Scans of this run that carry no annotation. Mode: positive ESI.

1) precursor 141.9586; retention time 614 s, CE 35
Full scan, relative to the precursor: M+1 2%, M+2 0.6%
# INTENSE (over 40%)
98.0563
# MODERATE (10 to 40%)
113.9919

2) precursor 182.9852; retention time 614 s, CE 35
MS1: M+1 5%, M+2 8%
# INTENSE (over 40%)
142.0059
# FAINT (up to 10%)
139.1057,165.0643

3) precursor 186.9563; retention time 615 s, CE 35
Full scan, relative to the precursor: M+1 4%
# INTENSE (over 40%)
145.9185
# MODERATE (10 to 40%)
97.0096,115.0903,125.0019,142.9713
# FAINT (up to 10%)
128.9957,135.9489,140.9993,163.8988,169.1127

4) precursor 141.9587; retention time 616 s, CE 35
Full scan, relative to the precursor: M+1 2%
# INTENSE (over 40%)
98.0480
# MODERATE (10 to 40%)
114.0094

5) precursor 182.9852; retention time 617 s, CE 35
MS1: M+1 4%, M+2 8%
# INTENSE (over 40%)
142.0143
# FAINT (up to 10%)
139.1232,165.2159

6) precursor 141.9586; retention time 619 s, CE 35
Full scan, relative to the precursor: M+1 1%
# INTENSE (over 40%)
98.0686
# FAINT (up to 10%)
113.9811

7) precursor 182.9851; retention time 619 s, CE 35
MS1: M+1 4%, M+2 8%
# INTENSE (over 40%)
141.9784
# FAINT (up to 10%)
139.0662,159.8991,165.1272

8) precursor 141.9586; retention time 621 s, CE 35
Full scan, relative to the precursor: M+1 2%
# INTENSE (over 40%)
98.0612
# MODERATE (10 to 40%)
114.0205

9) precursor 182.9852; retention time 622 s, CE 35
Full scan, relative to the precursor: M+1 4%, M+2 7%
# INTENSE (over 40%)
141.9945
# FAINT (up to 10%)
139.1063,165.1032

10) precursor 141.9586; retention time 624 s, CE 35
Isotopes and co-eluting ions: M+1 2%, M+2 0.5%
# INTENSE (over 40%)
98.0504
# MODERATE (10 to 40%)
114.0440

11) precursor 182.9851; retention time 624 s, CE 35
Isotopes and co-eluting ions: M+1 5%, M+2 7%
# INTENSE (over 40%)
142.0008
# FAINT (up to 10%)
139.0645,165.0906

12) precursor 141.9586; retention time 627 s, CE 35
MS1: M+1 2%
# INTENSE (over 40%)
98.0475
# MODERATE (10 to 40%)
114.0638

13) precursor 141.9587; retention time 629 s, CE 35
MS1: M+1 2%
# INTENSE (over 40%)
98.0750
# MODERATE (10 to 40%)
114.0066

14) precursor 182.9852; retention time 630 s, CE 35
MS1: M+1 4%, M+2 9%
# INTENSE (over 40%)
141.9957
# FAINT (up to 10%)
139.1231,165.1455

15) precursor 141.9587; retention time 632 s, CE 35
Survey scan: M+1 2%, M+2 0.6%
# INTENSE (over 40%)
98.0567
# FAINT (up to 10%)
114.0775

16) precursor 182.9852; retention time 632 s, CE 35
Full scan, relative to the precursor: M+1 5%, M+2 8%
# INTENSE (over 40%)
141.9901
# FAINT (up to 10%)
139.0365,165.0507

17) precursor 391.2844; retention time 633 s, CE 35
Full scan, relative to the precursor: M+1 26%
# INTENSE (over 40%)
149.1114
# MODERATE (10 to 40%)
167.0648,278.8499
# FAINT (up to 10%)
259.7632,373.0591

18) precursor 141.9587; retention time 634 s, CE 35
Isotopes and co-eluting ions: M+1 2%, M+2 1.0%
# INTENSE (over 40%)
98.0544
# FAINT (up to 10%)
114.1012

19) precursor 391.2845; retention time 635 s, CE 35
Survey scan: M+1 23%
# INTENSE (over 40%)
149.0855
# MODERATE (10 to 40%)
167.0273,278.8265
# FAINT (up to 10%)
260.1052,260.7065

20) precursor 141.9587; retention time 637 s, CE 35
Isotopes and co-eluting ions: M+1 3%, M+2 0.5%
# INTENSE (over 40%)
98.0346
# FAINT (up to 10%)
114.0079

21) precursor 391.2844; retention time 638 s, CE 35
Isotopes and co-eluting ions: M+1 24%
# INTENSE (over 40%)
149.1249
# MODERATE (10 to 40%)
166.9801,279.0241
# FAINT (up to 10%)
259.2650

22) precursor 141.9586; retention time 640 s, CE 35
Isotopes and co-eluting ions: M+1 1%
# INTENSE (over 40%)
98.0492
# MODERATE (10 to 40%)
114.0197

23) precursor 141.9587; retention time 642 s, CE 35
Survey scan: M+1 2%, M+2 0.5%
# INTENSE (over 40%)
98.0126
# MODERATE (10 to 40%)
113.9831

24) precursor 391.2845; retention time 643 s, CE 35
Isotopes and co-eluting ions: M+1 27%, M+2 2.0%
# INTENSE (over 40%)
149.0182
# MODERATE (10 to 40%)
167.0243,279.0724
# FAINT (up to 10%)
349.8690

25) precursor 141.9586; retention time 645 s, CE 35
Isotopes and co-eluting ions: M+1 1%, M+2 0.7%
# INTENSE (over 40%)
98.0490
# FAINT (up to 10%)
114.0433

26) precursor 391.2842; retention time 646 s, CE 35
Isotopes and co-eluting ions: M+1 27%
# INTENSE (over 40%)
149.0641
# MODERATE (10 to 40%)
167.1753,278.8873
# FAINT (up to 10%)
259.9596

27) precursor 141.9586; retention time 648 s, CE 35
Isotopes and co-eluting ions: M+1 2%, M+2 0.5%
# INTENSE (over 40%)
98.0020
# MODERATE (10 to 40%)
114.0388

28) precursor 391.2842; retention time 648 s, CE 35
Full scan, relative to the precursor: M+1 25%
# INTENSE (over 40%)
149.0807
# MODERATE (10 to 40%)
167.0215,278.8867

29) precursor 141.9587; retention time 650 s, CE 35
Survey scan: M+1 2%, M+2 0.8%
# INTENSE (over 40%)
98.0599
# FAINT (up to 10%)
113.9856

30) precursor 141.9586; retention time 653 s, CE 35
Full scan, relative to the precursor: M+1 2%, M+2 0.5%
# INTENSE (over 40%)
98.0702
# MODERATE (10 to 40%)
113.9734

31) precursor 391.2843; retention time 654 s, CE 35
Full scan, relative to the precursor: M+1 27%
# INTENSE (over 40%)
149.0489
# MODERATE (10 to 40%)
167.0595,279.0390
# FAINT (up to 10%)
259.7907

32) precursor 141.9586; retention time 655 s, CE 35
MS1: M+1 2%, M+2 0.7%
# INTENSE (over 40%)
98.0559
# MODERATE (10 to 40%)
113.9835

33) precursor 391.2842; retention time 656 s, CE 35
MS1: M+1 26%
# INTENSE (over 40%)
149.0463
# MODERATE (10 to 40%)
167.0547,279.0971
# FAINT (up to 10%)
259.9479

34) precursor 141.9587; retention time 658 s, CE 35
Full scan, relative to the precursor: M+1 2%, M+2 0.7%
# INTENSE (over 40%)
98.0208
# MODERATE (10 to 40%)
114.0190

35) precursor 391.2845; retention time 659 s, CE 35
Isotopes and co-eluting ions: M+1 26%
# INTENSE (over 40%)
149.0657
# MODERATE (10 to 40%)
166.9677,279.0632

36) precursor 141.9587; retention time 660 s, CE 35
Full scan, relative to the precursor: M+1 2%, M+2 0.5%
# INTENSE (over 40%)
98.0208
# MODERATE (10 to 40%)
114.0015

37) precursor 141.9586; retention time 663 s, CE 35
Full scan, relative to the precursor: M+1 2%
# INTENSE (over 40%)
98.0518
# MODERATE (10 to 40%)
114.0029

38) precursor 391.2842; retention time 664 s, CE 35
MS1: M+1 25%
# INTENSE (over 40%)
149.0611
# MODERATE (10 to 40%)
167.0891,279.0346

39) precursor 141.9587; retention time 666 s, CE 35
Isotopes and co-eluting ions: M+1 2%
# INTENSE (over 40%)
98.0551
# FAINT (up to 10%)
114.0823

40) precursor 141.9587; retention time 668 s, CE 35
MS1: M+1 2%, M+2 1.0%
# INTENSE (over 40%)
98.0655
# MODERATE (10 to 40%)
114.0112

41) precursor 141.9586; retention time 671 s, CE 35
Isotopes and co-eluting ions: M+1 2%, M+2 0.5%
# INTENSE (over 40%)
98.0675
# FAINT (up to 10%)
113.9869

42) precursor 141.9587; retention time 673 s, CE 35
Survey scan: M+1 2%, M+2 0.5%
# INTENSE (over 40%)
98.0473
# FAINT (up to 10%)
114.1371

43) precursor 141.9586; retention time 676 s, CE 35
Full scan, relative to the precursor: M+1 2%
# INTENSE (over 40%)
98.0336
# FAINT (up to 10%)
114.0024

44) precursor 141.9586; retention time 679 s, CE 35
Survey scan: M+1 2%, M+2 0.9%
# INTENSE (over 40%)
98.0706
# FAINT (up to 10%)
113.9780

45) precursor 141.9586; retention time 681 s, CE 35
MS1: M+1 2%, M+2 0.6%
# INTENSE (over 40%)
98.0233
# FAINT (up to 10%)
114.0413

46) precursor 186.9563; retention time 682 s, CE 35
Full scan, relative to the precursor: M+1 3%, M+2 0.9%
# INTENSE (over 40%)
145.9578
# MODERATE (10 to 40%)
97.0299,115.0042,125.0666,142.8910
# FAINT (up to 10%)
88.0671,128.9712,163.8831,169.0515

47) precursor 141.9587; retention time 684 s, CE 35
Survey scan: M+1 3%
# INTENSE (over 40%)
98.0094
# FAINT (up to 10%)
113.9944

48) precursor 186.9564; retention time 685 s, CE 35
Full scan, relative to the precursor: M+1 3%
# INTENSE (over 40%)
145.9483
# MODERATE (10 to 40%)
97.0470,114.9714,125.0088,143.1431
# FAINT (up to 10%)
128.9950,163.8587,169.0182

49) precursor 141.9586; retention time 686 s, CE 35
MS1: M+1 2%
# INTENSE (over 40%)
98.0526
# FAINT (up to 10%)
114.0576

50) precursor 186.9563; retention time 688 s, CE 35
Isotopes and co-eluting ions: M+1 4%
# INTENSE (over 40%)
145.9906
# MODERATE (10 to 40%)
97.0255,115.0613,125.0505,143.1335,163.8737
# FAINT (up to 10%)
88.1256,129.0472,169.0188

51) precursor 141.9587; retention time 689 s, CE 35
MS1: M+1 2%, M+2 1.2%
# INTENSE (over 40%)
98.0681
# MODERATE (10 to 40%)
114.0198

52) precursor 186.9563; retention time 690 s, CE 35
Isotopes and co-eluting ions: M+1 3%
# INTENSE (over 40%)
145.9068
# MODERATE (10 to 40%)
97.0386,115.0652,125.0752,143.0706
# FAINT (up to 10%)
128.9566,142.1748,163.9464

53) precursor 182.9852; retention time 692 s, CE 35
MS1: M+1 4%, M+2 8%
# INTENSE (over 40%)
141.9645
# FAINT (up to 10%)
139.0926,165.0385

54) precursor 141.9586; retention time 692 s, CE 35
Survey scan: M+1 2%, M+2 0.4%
# INTENSE (over 40%)
98.0397
# FAINT (up to 10%)
114.0124

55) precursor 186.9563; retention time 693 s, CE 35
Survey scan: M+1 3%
# INTENSE (over 40%)
145.9924
# MODERATE (10 to 40%)
97.1021,115.0667,125.0518,143.0941
# FAINT (up to 10%)
128.9936,142.1493,163.9689,169.1879

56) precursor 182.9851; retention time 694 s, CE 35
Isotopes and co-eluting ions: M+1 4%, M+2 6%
# INTENSE (over 40%)
141.9622
# FAINT (up to 10%)
139.0376,165.0599

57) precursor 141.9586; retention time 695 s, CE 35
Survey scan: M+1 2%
# INTENSE (over 40%)
98.0415
# FAINT (up to 10%)
114.0095

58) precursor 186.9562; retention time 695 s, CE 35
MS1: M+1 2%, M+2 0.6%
# INTENSE (over 40%)
146.0453
# MODERATE (10 to 40%)
97.0647,115.0381,125.0209,143.0862
# FAINT (up to 10%)
88.0772,129.0608,163.9456,169.1615

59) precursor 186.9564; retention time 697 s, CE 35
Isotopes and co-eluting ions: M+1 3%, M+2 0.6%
# INTENSE (over 40%)
145.9741
# MODERATE (10 to 40%)
97.0274,115.0736,125.0320,128.9949,142.9293,163.8924
# FAINT (up to 10%)
88.0895,168.9855

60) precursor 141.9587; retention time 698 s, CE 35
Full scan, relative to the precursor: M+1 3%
# INTENSE (over 40%)
98.0363
# MODERATE (10 to 40%)
114.0932

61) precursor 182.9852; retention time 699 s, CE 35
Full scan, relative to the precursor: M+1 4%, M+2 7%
# INTENSE (over 40%)
142.0258
# FAINT (up to 10%)
139.0674

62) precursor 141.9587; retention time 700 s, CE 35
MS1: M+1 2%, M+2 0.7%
# INTENSE (over 40%)
98.0064
# MODERATE (10 to 40%)
114.0111

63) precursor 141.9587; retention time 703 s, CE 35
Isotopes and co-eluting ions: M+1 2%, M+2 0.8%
# INTENSE (over 40%)
98.0315
# MODERATE (10 to 40%)
114.0984

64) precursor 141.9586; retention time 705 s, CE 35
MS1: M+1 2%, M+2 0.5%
# INTENSE (over 40%)
98.0814
# FAINT (up to 10%)
114.0284

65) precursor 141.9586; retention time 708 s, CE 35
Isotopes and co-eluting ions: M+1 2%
# INTENSE (over 40%)
98.0190
# MODERATE (10 to 40%)
114.0197

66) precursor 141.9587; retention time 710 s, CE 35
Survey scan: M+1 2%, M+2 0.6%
# INTENSE (over 40%)
98.0756
# MODERATE (10 to 40%)
114.1134

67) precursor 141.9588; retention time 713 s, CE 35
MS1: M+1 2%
# INTENSE (over 40%)
98.0660
# MODERATE (10 to 40%)
114.0459

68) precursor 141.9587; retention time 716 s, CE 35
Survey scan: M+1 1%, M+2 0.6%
# INTENSE (over 40%)
98.0239
# FAINT (up to 10%)
114.0115

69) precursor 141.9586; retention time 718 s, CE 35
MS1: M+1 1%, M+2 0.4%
# INTENSE (over 40%)
98.0724
# MODERATE (10 to 40%)
113.9921

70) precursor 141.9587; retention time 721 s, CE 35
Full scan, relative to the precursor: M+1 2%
# INTENSE (over 40%)
98.0436
# MODERATE (10 to 40%)
113.9686

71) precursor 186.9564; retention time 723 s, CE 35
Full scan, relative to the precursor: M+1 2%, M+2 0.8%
# INTENSE (over 40%)
145.9792
# MODERATE (10 to 40%)
97.1177,115.0835,125.0115,143.0789
# FAINT (up to 10%)
129.0238,136.0031,163.9487,169.1540

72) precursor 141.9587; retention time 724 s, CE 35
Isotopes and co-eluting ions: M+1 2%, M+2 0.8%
# INTENSE (over 40%)
98.0606
# FAINT (up to 10%)
113.9843

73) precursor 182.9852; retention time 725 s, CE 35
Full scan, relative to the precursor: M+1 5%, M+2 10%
# INTENSE (over 40%)
142.0108
# FAINT (up to 10%)
139.0430,165.0823

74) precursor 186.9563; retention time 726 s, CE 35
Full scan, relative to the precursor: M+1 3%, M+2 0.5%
# INTENSE (over 40%)
145.9279
# MODERATE (10 to 40%)
97.0581,114.9937,125.0797,129.0300,142.8963,163.9725
# FAINT (up to 10%)
88.1055,169.1870

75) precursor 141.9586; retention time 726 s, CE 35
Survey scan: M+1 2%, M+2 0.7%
# INTENSE (over 40%)
98.0638
# FAINT (up to 10%)
114.0666

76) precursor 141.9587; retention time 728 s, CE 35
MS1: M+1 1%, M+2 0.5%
# INTENSE (over 40%)
98.0524
# FAINT (up to 10%)
114.0007

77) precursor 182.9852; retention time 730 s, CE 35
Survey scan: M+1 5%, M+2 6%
# INTENSE (over 40%)
142.0032
# FAINT (up to 10%)
139.1080,165.1262

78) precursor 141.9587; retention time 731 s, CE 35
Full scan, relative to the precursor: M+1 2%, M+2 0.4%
# INTENSE (over 40%)
98.0283
# MODERATE (10 to 40%)
113.9826

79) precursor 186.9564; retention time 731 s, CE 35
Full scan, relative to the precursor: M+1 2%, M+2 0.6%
# INTENSE (over 40%)
145.9524
# MODERATE (10 to 40%)
97.0390,114.9972,124.9893,142.9747
# FAINT (up to 10%)
128.9778,163.9755,169.1432

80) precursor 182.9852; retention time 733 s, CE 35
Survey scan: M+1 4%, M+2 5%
# INTENSE (over 40%)
141.9932
# FAINT (up to 10%)
139.0471,164.9918

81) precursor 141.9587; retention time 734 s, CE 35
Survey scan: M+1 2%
# INTENSE (over 40%)
98.0290
# FAINT (up to 10%)
114.0830

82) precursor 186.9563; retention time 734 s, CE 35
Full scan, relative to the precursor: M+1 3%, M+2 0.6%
# INTENSE (over 40%)
145.9445
# MODERATE (10 to 40%)
97.0211,114.9990,125.0826,143.0154
# FAINT (up to 10%)
88.1121,128.9658,142.1545,164.0034,169.1449

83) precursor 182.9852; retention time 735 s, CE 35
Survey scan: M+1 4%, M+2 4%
# INTENSE (over 40%)
142.0062
# FAINT (up to 10%)
139.1178,165.0606

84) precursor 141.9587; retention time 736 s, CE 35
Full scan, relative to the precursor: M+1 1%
# INTENSE (over 40%)
98.0560
# MODERATE (10 to 40%)
113.9957

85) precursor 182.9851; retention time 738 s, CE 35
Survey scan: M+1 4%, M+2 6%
# INTENSE (over 40%)
141.9981
# FAINT (up to 10%)
139.0500,165.0878

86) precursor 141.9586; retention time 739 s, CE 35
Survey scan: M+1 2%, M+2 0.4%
# INTENSE (over 40%)
98.0611
# MODERATE (10 to 40%)
114.0082

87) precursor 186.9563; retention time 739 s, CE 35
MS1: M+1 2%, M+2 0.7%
# INTENSE (over 40%)
145.9645
# MODERATE (10 to 40%)
97.1022,115.0806,125.0182,143.0280,163.8888
# FAINT (up to 10%)
129.0706,169.1800

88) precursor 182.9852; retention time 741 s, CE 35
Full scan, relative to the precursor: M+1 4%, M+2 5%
# INTENSE (over 40%)
141.9883
# FAINT (up to 10%)
139.0849,159.8370,165.0264,166.1022

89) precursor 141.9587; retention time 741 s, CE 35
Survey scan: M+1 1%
# INTENSE (over 40%)
98.0521
# MODERATE (10 to 40%)
114.0422
# FAINT (up to 10%)
124.0663

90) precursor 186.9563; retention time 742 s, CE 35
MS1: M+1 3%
# INTENSE (over 40%)
145.9484
# MODERATE (10 to 40%)
97.0130,114.9790,125.0970,142.9467
# FAINT (up to 10%)
129.0140,163.9676,169.0916

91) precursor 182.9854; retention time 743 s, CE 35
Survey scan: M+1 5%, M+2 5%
# INTENSE (over 40%)
141.9989
# MODERATE (10 to 40%)
165.0607
# FAINT (up to 10%)
136.1156,139.0903,166.0686

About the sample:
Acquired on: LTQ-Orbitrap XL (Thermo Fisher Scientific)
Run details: blank or medium control
Study: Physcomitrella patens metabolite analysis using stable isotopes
